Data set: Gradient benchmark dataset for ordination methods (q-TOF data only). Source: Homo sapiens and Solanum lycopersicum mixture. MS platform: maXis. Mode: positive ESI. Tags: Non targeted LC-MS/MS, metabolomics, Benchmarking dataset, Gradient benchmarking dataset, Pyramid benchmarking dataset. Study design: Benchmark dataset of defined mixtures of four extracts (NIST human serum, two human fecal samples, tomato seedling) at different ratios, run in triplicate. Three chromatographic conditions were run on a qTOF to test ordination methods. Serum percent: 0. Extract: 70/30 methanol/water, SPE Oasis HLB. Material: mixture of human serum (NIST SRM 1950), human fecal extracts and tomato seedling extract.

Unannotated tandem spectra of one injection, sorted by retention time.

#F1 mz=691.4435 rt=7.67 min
184.074   100%
229.145   28%
343.225   24%
355.211   36%
373.235   23%
395.274   31%
413.182   72%
519.290   84%
520.287   23%
602.021   44%

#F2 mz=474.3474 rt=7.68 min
132.044   4%
134.061   10%
153.042   5%
160.040   15%
178.049   48%
179.051   4%
180.054   3%
196.061   100%
197.062   9%
198.060   2%

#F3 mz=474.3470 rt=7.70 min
132.043   4%
134.060   11%
135.064   1%
153.042   6%
160.039   12%
178.050   49%
179.051   5%
196.061   100%
197.064   10%

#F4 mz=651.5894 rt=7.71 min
144.065   4%
173.119   4%
185.139   4%
204.087   3%
229.142   11%
301.214   3%
337.272   100%
338.274   24%
622.033   5%
633.401   4%

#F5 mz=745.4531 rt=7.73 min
351.184   15%
377.262   34%
391.245   42%
393.262   13%
467.190   51%
469.192   23%
519.289   100%
520.280   13%
521.293   12%
665.021   13%

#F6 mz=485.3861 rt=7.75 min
105.071   6%
121.097   7%
163.115   5%
187.078   6%
195.139   6%
321.279   100%
322.242   7%
322.283   16%
323.288   8%

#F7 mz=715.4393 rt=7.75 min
95.086   7%
247.138   8%
281.175   6%
307.227   16%
377.266   8%
465.207   27%
466.217   6%
491.261   100%
492.263   34%
493.279   7%

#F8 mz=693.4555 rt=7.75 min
171.116   15%
189.127   15%
207.138   27%
215.180   11%
281.175   50%
307.228   100%
308.230   17%
513.357   62%
514.359   15%
691.401   29%

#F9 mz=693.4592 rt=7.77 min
121.101   12%
147.117   15%
171.117   17%
207.138   27%
281.174   50%
307.228   100%
308.233   20%
513.357   56%
514.359   20%
691.401   19%

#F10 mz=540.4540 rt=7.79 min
81.069   5%
102.090   14%
123.117   13%
184.068   5%
283.263   39%
284.266   5%
311.294   5%
340.321   100%
341.326   17%
366.338   7%

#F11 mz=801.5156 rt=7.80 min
153.089   23%
333.170   26%
333.206   76%
363.148   24%
371.268   24%
491.259   100%
492.262   39%
551.288   22%
798.467   22%
799.468   27%

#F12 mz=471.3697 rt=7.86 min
92.057   13%
95.053   16%
134.097   15%
152.072   16%
173.056   39%
196.055   39%
213.094   23%
321.274   100%
322.285   37%
469.337   13%

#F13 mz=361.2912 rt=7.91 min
98.974   100%
102.968   18%
109.102   22%
116.985   66%
134.996   31%
153.006   21%
200.128   26%
227.088   21%
335.222   27%
336.234   18%

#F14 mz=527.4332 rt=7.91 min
98.974   33%
116.986   13%
189.122   96%
198.128   100%
321.280   15%
335.225   12%
358.264   53%
358.767   24%
377.238   50%
378.243   13%

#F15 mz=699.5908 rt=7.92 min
189.122   5%
198.127   9%
358.264   18%
358.765   12%
359.266   4%
361.271   100%
362.275   23%
363.278   3%
377.237   3%

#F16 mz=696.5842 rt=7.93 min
189.122   12%
198.128   23%
358.263   53%
358.765   24%
359.266   7%
360.262   2%
361.271   100%
362.275   8%
377.236   7%
378.239   2%

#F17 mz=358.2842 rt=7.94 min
81.068   19%
95.085   42%
98.974   100%
107.083   34%
109.101   25%
116.984   42%
133.099   25%
134.996   33%
189.122   41%
198.125   30%

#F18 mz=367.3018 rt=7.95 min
95.088   76%
98.974   100%
109.101   38%
131.001   60%
147.115   39%
149.012   77%
167.000   37%
167.021   78%
169.018   38%
191.024   56%

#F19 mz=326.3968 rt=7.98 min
135.126   22%
161.057   15%
186.219   100%
187.218   25%
233.901   18%

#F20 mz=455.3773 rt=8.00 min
187.148   51%
189.163   29%
191.178   36%
201.165   100%
202.168   16%
203.182   26%
215.180   22%
217.198   19%
229.192   18%
409.347   18%

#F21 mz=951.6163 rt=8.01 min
131.088   9%
173.043   15%
229.143   15%
269.174   22%
335.257   100%
336.262   27%
413.220   19%
529.388   43%
530.390   20%
569.417   19%

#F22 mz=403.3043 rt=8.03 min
123.081   6%
133.974   6%
135.968   3%
150.070   3%
151.075   100%
152.081   10%
188.107   3%
191.107   25%
205.124   7%
386.282   4%

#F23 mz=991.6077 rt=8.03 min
109.045   42%
155.077   65%
241.008   40%
334.136   40%
639.412   58%
681.343   100%
682.346   53%
714.354   42%
829.510   46%

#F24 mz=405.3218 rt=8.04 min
123.080   5%
150.066   3%
151.075   100%
152.079   10%
175.114   2%
177.091   4%
189.093   1%
191.107   13%
192.109   3%
205.121   4%

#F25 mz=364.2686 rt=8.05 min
91.056   7%
95.084   20%
108.041   17%
110.058   12%
119.089   9%
136.038   100%
137.041   9%
211.204   8%
339.224   9%
346.233   19%

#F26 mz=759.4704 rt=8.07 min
135.113   30%
275.199   31%
307.225   55%
349.233   31%
357.275   27%
377.273   34%
403.289   29%
481.203   52%
519.292   100%
520.293   34%

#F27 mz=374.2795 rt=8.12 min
95.086   5%
109.102   5%
123.116   5%
131.001   18%
149.013   20%
167.021   10%
319.191   27%
337.205   100%
338.213   19%
355.217   15%

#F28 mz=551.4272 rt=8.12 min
133.099   9%
149.012   30%
167.024   22%
197.117   13%
263.235   12%
319.195   25%
337.204   100%
338.208   18%
374.261   18%
374.761   15%

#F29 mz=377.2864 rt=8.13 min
119.089   16%
145.103   14%
149.008   25%
150.015   12%
159.115   12%
167.022   26%
319.197   20%
337.209   100%
338.206   34%
339.212   18%

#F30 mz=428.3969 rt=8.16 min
85.029   7%
144.100   10%
151.077   9%
177.089   13%
191.104   7%
311.295   100%
312.295   18%
319.187   7%
337.207   26%
369.297   7%

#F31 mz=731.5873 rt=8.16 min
262.179   3%
353.270   3%
375.198   3%
375.250   44%
376.255   16%
377.266   100%
378.269   20%
379.267   5%
403.282   9%
404.291   2%

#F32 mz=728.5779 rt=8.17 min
113.097   2%
127.039   2%
184.072   5%
335.127   2%
344.296   2%
375.250   100%
376.250   20%
377.267   65%
378.217   3%
378.268   5%

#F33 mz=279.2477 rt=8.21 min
81.070   32%
91.055   13%
95.085   100%
107.085   22%
109.100   63%
121.100   14%
123.115   22%
131.084   18%
135.116   15%
145.101   19%

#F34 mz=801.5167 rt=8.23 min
333.202   25%
491.261   100%
492.269   21%
519.269   11%
520.267   6%
523.253   12%
551.283   26%
552.276   10%
640.439   7%
799.454   8%

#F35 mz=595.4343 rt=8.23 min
165.085   1%
317.179   86%
318.182   20%
319.185   3%
335.118   1%
335.189   100%
336.192   21%
337.197   3%
353.198   1%
358.206   4%

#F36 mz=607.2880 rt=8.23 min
332.150   29%
333.151   20%
445.200   15%
446.214   19%
519.237   44%
520.245   22%
547.231   100%
548.234   41%
579.258   68%
580.265   39%

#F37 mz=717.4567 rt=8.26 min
243.086   25%
399.245   55%
400.255   23%
401.257   51%
402.260   12%
403.279   67%
439.192   60%
519.292   100%
520.298   27%
715.424   11%

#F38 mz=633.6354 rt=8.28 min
95.084   57%
97.099   15%
109.100   100%
111.116   30%
123.116   52%
137.131   30%
263.273   40%
281.284   47%
299.293   26%
335.193   14%

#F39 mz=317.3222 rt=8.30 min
81.070   20%
91.054   5%
93.070   7%
95.085   100%
96.089   17%
107.086   5%
109.100   47%
111.115   5%
123.116   15%
137.133   5%

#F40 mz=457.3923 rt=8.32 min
135.116   10%
147.117   13%
161.132   13%
163.146   15%
189.162   39%
191.181   67%
192.182   10%
203.180   100%
204.184   21%
249.184   15%

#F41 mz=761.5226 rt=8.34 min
121.099   15%
133.101   14%
184.071   20%
269.180   18%
307.227   100%
308.232   16%
403.280   31%
407.276   15%
413.213   24%
501.356   43%

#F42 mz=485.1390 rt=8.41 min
157.075   18%
209.032   23%
223.062   63%
225.046   100%
226.052   20%
227.040   62%
283.047   29%
299.064   52%
301.060   90%
302.061   37%

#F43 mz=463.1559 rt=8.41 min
223.064   47%
225.043   99%
226.044   21%
227.037   11%
281.050   12%
283.031   10%
285.010   14%
299.062   100%
300.062   27%
301.059   12%

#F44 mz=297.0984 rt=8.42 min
225.042   36%
227.027   21%
248.986   21%
265.023   26%
266.999   89%
268.002   25%
268.997   29%
283.032   100%
284.028   16%
285.026   17%

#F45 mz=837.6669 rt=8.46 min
184.071   9%
275.205   6%
335.251   6%
375.247   11%
376.252   9%
482.370   10%
484.350   17%
485.358   100%
486.361   30%
529.390   6%

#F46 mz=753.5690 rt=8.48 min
125.019   5%
184.073   3%
375.190   4%
375.251   98%
376.201   2%
376.253   20%
377.258   5%
401.264   100%
402.269   21%
403.271   5%

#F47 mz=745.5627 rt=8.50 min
125.020   3%
293.250   2%
333.245   3%
375.250   100%
376.253   23%
377.256   5%
393.261   100%
394.264   24%
395.269   3%

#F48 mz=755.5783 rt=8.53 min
125.021   5%
184.070   3%
375.251   100%
376.254   25%
377.257   2%
401.269   13%
402.271   7%
403.281   59%
404.285   15%
405.289   3%

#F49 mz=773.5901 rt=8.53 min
307.224   2%
333.241   2%
393.260   100%
394.264   23%
395.267   3%
401.271   6%
402.272   3%
403.281   61%
404.284   18%
405.288   2%

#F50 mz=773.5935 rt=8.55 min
184.073   4%
233.152   5%
289.178   6%
307.230   12%
393.261   100%
394.263   29%
395.268   5%
403.280   74%
404.284   21%
595.394   6%

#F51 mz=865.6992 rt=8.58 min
321.277   8%
401.256   8%
403.283   19%
404.276   8%
483.345   6%
484.353   23%
485.359   100%
486.365   24%
862.541   24%
863.546   7%

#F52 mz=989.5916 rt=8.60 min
151.108   36%
219.153   34%
591.668   35%
681.342   100%
682.313   36%
711.315   66%
827.494   34%
986.674   36%

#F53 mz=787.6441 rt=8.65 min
184.071   17%
335.258   7%
401.264   83%
402.270   93%
403.274   25%
404.276   6%
405.295   100%
406.299   43%
407.306   7%
433.286   16%

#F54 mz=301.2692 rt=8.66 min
91.054   39%
95.048   100%
105.069   35%
107.049   25%
117.072   27%
121.100   17%
131.085   29%
145.102   24%
157.099   18%
171.119   20%

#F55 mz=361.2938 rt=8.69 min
93.070   19%
95.048   100%
95.085   16%
105.070   16%
107.048   38%
107.086   17%
117.071   24%
119.086   15%
121.064   16%
145.101   18%

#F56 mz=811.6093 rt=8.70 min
184.068   1%
301.246   2%
399.236   1%
401.266   23%
402.270   6%
433.292   100%
434.295   27%
435.294   5%
437.191   1%

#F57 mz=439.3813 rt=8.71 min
109.100   13%
119.085   14%
133.099   16%
147.117   18%
149.132   17%
189.164   64%
191.179   47%
201.162   19%
203.179   100%
205.195   21%

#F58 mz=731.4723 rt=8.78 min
149.132   8%
243.077   8%
375.255   11%
377.264   20%
378.268   20%
379.280   100%
401.262   12%
453.208   25%
519.291   26%
520.285   18%

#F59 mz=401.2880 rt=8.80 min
98.974   11%
113.059   100%
117.069   10%
121.102   9%
125.018   27%
147.118   11%
299.229   10%
341.242   9%
375.217   18%
376.220   27%

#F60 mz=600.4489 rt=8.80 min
121.100   40%
145.101   52%
157.100   56%
159.117   38%
165.091   50%
185.132   42%
203.143   56%
221.152   100%
303.196   46%
352.238   54%

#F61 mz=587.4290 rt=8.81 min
113.058   26%
209.121   100%
218.125   94%
219.018   22%
357.209   31%
375.220   91%
398.260   31%
398.755   19%
399.223   26%
417.231   29%

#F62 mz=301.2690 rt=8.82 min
79.054   15%
91.052   17%
93.070   17%
95.049   100%
95.086   18%
105.070   31%
107.048   20%
121.066   13%
131.083   20%
145.099   12%

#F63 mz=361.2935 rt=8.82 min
91.053   24%
95.048   100%
95.083   14%
105.069   18%
107.048   29%
117.070   22%
121.064   14%
135.116   14%
145.100   15%
268.301   27%

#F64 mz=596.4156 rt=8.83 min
113.058   48%
221.152   24%
235.063   23%
301.251   100%
302.255   29%
333.170   74%
334.175   25%
335.167   32%
373.182   32%
435.201   34%

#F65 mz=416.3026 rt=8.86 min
95.085   20%
108.043   16%
109.100   16%
136.039   100%
152.034   61%
154.051   53%
218.078   27%
222.078   20%
236.092   20%
331.217   18%

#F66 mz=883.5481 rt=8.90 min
313.273   14%
322.115   12%
352.145   13%
501.364   18%
627.259   100%
628.259   27%
659.325   20%
659.368   44%
660.354   30%
721.434   21%

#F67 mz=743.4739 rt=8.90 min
247.130   13%
335.255   17%
365.133   8%
401.266   10%
465.206   49%
466.211   22%
519.212   7%
519.290   100%
520.303   22%
581.374   8%

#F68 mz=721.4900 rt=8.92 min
147.117   21%
171.117   21%
189.128   12%
207.138   28%
261.219   14%
281.175   47%
335.258   100%
336.261   21%
541.385   64%
542.391   25%

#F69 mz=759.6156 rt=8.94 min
184.075   2%
291.195   2%
307.228   2%
377.264   100%
378.268   24%
379.274   3%
401.263   2%
405.296   80%
406.300   20%
407.301   2%

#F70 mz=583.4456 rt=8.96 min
121.101   58%
145.100   100%
157.100   82%
165.090   75%
171.117   72%
173.131   79%
183.116   85%
185.131   63%
209.132   89%
221.152   97%

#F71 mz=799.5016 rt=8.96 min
307.228   5%
331.192   16%
332.194   8%
491.261   100%
492.261   26%
549.264   21%
550.270   5%
551.260   7%
637.417   5%
743.432   12%

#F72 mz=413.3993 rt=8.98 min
149.095   100%
150.100   11%
174.105   9%
175.111   11%
176.116   4%
188.119   5%
189.126   65%
190.132   9%
203.146   7%
411.292   4%

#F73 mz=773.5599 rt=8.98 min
145.096   24%
231.210   21%
241.196   32%
259.205   96%
261.221   21%
333.242   55%
335.260   100%
611.462   84%
612.467   35%
613.487   21%

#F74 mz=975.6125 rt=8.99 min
177.008   28%
365.103   28%
375.261   23%
377.265   27%
379.282   28%
612.479   30%
681.340   100%
682.345   32%
697.325   84%
813.533   25%

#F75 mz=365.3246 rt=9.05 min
91.053   58%
93.069   85%
95.084   100%
105.068   63%
107.085   61%
109.101   83%
121.101   85%
133.100   42%
135.116   63%
147.116   31%

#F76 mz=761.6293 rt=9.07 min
305.283   1%
377.265   16%
378.272   4%
379.281   45%
380.283   9%
381.287   2%
405.297   100%
406.301   23%
407.305   4%

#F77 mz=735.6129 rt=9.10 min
125.020   2%
319.261   2%
335.254   2%
377.265   100%
378.270   37%
379.280   84%
380.285   18%
381.289   3%

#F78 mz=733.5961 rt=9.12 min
125.021   2%
319.260   4%
320.263   1%
377.265   100%
378.268   20%
379.280   22%
380.282   4%

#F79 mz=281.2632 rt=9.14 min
91.054   78%
93.068   52%
95.084   93%
105.069   100%
107.085   64%
109.100   68%
119.084   90%
133.102   94%
147.116   80%
161.133   46%

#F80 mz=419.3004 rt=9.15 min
109.066   32%
109.099   19%
142.080   22%
202.011   19%
212.935   28%
228.912   21%
333.170   25%
359.255   100%
416.321   21%
417.308   28%

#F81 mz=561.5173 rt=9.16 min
95.084   50%
109.100   59%
123.115   35%
133.100   55%
147.117   65%
149.132   43%
161.132   58%
175.148   45%
245.226   100%
263.238   75%

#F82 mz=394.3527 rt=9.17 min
81.067   27%
86.096   85%
93.069   27%
95.086   24%
107.085   16%
109.102   27%
132.101   100%
133.101   31%
147.115   33%
175.147   15%

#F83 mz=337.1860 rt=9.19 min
140.983   41%
142.998   42%
157.015   36%
167.001   54%
169.013   36%
170.993   37%
174.990   71%
185.012   38%
189.005   100%
191.001   43%

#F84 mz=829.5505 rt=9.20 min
333.204   38%
334.208   15%
471.350   15%
519.294   100%
520.293   29%
551.280   62%
663.368   40%
743.426   15%
826.468   19%
827.501   18%

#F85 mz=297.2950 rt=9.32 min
93.069   56%
95.085   54%
97.064   48%
97.100   25%
107.086   100%
109.100   44%
121.101   83%
135.116   80%
149.131   44%
163.149   42%

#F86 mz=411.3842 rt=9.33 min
109.101   91%
133.101   83%
135.117   79%
147.115   87%
161.132   89%
175.149   98%
189.164   81%
191.179   70%
201.164   80%
203.179   100%

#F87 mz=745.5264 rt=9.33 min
135.115   23%
215.179   20%
231.178   28%
241.194   28%
259.203   59%
307.225   100%
308.229   23%
333.241   42%
583.435   92%
584.432   38%

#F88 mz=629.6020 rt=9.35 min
121.101   9%
135.116   18%
149.132   17%
163.148   8%
247.241   76%
248.245   13%
265.252   90%
266.256   11%
297.278   100%
298.282   15%

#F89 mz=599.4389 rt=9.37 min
183.031   17%
303.268   47%
321.278   100%
322.283   20%
335.187   16%
375.197   26%
395.208   18%
437.218   54%
438.224   23%
439.216   22%

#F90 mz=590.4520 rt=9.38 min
210.127   88%
219.131   34%
321.278   45%
359.223   84%
360.228   21%
377.235   100%
378.239   25%
400.273   29%
401.234   46%
419.246   30%

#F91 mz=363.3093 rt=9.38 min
105.069   41%
121.100   95%
131.085   61%
133.098   46%
135.115   44%
145.100   100%
159.117   66%
173.132   46%
247.240   54%
285.258   71%

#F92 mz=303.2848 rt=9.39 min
91.054   89%
93.069   54%
95.085   68%
105.069   89%
107.085   61%
119.085   66%
121.100   53%
131.084   100%
133.101   56%
145.101   71%

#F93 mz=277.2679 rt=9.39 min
79.055   7%
91.052   4%
93.068   4%
95.048   100%
95.083   12%
96.050   3%
105.072   4%
109.101   14%
119.087   3%
123.081   4%

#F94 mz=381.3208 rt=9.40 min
93.069   42%
95.085   53%
105.069   33%
109.101   45%
121.101   100%
131.085   33%
135.115   44%
145.100   46%
159.116   42%
285.258   46%

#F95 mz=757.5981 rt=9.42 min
125.021   1%
184.075   2%
377.267   26%
378.269   5%
403.207   2%
403.281   100%
404.284   29%
405.288   3%

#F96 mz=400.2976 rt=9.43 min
118.968   38%
133.969   41%
135.118   62%
148.962   100%
189.121   50%
245.942   41%
246.920   48%
321.279   62%
359.224   77%
377.242   92%

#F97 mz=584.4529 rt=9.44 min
105.070   49%
119.085   57%
131.084   61%
145.100   100%
157.102   60%
167.106   63%
171.118   54%
173.132   75%
195.115   63%
197.130   55%

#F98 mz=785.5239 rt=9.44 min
184.073   3%
317.211   2%
335.256   2%
403.281   100%
404.283   27%
405.290   7%
491.262   19%
492.264   4%
535.286   7%
536.285   2%

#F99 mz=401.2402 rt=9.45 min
93.073   24%
115.961   31%
117.952   25%
133.974   67%
148.959   25%
289.148   79%
290.153   24%
291.140   23%
307.156   100%
375.957   22%

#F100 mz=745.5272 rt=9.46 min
121.100   21%
133.100   21%
161.132   22%
241.196   28%
259.206   74%
260.209   21%
307.226   100%
333.242   51%
583.433   91%
584.439   37%

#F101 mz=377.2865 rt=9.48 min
113.060   100%
157.012   12%
170.994   13%
194.129   13%
277.252   13%
285.133   11%
295.265   37%

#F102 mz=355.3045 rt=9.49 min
95.048   46%
95.084   4%
96.052   5%
105.067   3%
109.102   3%
113.059   100%
277.251   32%
278.253   8%
295.262   13%
296.269   5%

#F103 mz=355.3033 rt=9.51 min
95.049   50%
95.084   3%
96.053   3%
105.070   3%
113.059   100%
114.062   6%
133.102   3%
277.252   31%
278.256   5%
295.262   13%

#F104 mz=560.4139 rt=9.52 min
113.059   18%
173.010   15%
183.031   11%
187.024   14%
197.048   17%
199.043   12%
209.085   16%
277.253   100%
278.257   32%
295.263   18%

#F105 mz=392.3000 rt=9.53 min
108.044   16%
110.059   10%
136.039   100%
137.043   8%
138.054   5%
154.051   13%
164.035   4%
239.236   6%
348.290   7%
374.269   17%

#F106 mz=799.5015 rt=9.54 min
197.047   17%
277.252   51%
309.172   18%
331.185   38%
377.264   24%
445.297   17%
491.262   100%
701.381   24%
781.445   63%
782.438   24%

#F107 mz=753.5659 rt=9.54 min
125.018   3%
137.058   1%
184.076   2%
377.266   100%
378.268   21%
379.269   3%
399.250   68%
400.255   17%
401.255   2%
403.277   6%

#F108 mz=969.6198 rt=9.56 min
347.100   43%
659.390   43%
713.340   68%
714.365   52%
829.494   100%

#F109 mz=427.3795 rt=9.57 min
121.100   30%
159.117   38%
175.150   34%
177.163   36%
187.144   30%
189.164   51%
201.163   100%
203.180   28%
215.180   63%
409.345   54%

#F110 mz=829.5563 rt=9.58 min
184.078   10%
333.203   34%
335.257   9%
507.407   12%
519.294   100%
520.296   23%
551.284   43%
552.285   13%
717.419   8%
731.435   21%

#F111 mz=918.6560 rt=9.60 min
319.243   7%
337.251   28%
338.253   5%
490.295   100%
491.296   28%
492.302   9%
508.300   10%
509.306   5%
526.318   6%
883.589   4%

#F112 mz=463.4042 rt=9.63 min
149.096   16%
163.109   8%
165.090   100%
177.091   14%
191.105   17%
203.107   9%
205.122   24%
219.137   9%
231.137   9%
427.351   13%

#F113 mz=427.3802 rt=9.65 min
137.095   7%
149.095   14%
163.112   9%
165.091   100%
166.095   14%
177.092   17%
191.107   16%
203.106   13%
205.122   20%
219.137   8%

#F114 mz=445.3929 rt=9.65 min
149.095   26%
163.112   11%
165.090   100%
166.092   10%
177.089   20%
191.106   23%
203.107   26%
205.123   32%
219.136   10%
231.141   11%

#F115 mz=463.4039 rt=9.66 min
149.096   12%
163.111   9%
165.091   100%
166.093   9%
177.089   14%
191.106   16%
203.108   12%
205.122   21%
219.138   8%
427.359   11%

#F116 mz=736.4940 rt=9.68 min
162.023   9%
165.091   73%
166.095   8%
179.047   64%
180.044   8%
233.062   19%
245.055   7%
308.090   100%
309.094   12%
310.092   9%

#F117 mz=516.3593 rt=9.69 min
132.046   12%
134.059   23%
144.053   3%
160.039   35%
176.074   4%
178.049   100%
179.053   9%
196.060   21%
238.071   50%
239.072   6%

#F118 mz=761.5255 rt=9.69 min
219.174   96%
220.176   13%
275.200   32%
307.226   100%
308.232   18%
349.237   22%
381.297   11%
403.280   23%
581.414   37%
582.419   9%
